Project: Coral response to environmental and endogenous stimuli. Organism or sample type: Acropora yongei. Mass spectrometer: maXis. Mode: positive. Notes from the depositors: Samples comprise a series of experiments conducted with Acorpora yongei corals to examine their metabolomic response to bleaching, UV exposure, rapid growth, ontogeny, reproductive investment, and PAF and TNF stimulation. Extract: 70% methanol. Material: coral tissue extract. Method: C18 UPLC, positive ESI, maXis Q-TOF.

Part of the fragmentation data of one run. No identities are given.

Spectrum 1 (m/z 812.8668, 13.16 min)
158.963 (292), 179.070 (150), 200.950 (174), 226.949 (868), 227.952 (153), 269.962 (161), 336.928 (999), 337.933 (206), 362.923 (193), 404.913 (737), 431.925 (142), 434.878 (171), 444.959 (169), 446.888 (153), 472.903 (597), 540.894 (321), 566.897 (233), 650.858 (150)

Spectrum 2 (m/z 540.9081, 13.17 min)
135.006 (76), 158.964 (165), 200.952 (999), 210.906 (48), 226.950 (216), 240.891 (59), 242.929 (52), 244.932 (46), 269.075 (50), 279.114 (45), 311.829 (62), 323.137 (56), 336.924 (49), 362.928 (46), 378.907 (43), 538.316 (42), 538.862 (47), 539.278 (122)

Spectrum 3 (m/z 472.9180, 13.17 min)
132.972 (157), 156.949 (160), 158.964 (151), 179.065 (160), 199.003 (188), 200.955 (999), 226.949 (342), 254.874 (170), 274.092 (185), 279.170 (160), 284.761 (145), 291.120 (206), 299.189 (185), 304.913 (154), 310.913 (215), 332.890 (148), 339.161 (173), 353.898 (164)

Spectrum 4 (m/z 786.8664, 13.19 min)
158.962 (180), 226.953 (999), 227.954 (213), 228.905 (170), 242.912 (177), 310.930 (167), 356.899 (160), 362.922 (265), 362.953 (193), 430.916 (360), 500.954 (174), 510.847 (285), 512.843 (183), 514.904 (455), 582.874 (285), 600.822 (167), 651.864 (177), 738.859 (177)

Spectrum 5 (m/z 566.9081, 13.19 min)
156.942 (115), 158.964 (191), 159.971 (112), 202.984 (74), 226.951 (999), 227.960 (83), 236.922 (85), 259.209 (107), 282.913 (88), 288.921 (75), 291.113 (74), 292.929 (87), 296.890 (90), 323.158 (82), 325.165 (104), 326.861 (98), 354.924 (77), 434.902 (75)

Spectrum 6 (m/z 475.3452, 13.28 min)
200.064 (638), 214.917 (846), 235.132 (596), 257.896 (624), 267.026 (708), 274.885 (666), 275.133 (666), 295.898 (708), 310.945 (680), 323.177 (708), 329.068 (999), 330.865 (722), 336.894 (694), 362.903 (735), 385.214 (652), 418.902 (999), 439.850 (624), 473.306 (735)

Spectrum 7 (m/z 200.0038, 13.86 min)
98.985 (191), 120.951 (194), 122.948 (352), 138.950 (365), 139.960 (217), 140.959 (437), 156.965 (420), 157.958 (184), 158.969 (715), 160.973 (226), 165.069 (175), 166.952 (184), 174.974 (414), 176.980 (999), 179.075 (188), 179.928 (184), 194.904 (181), 194.988 (188)
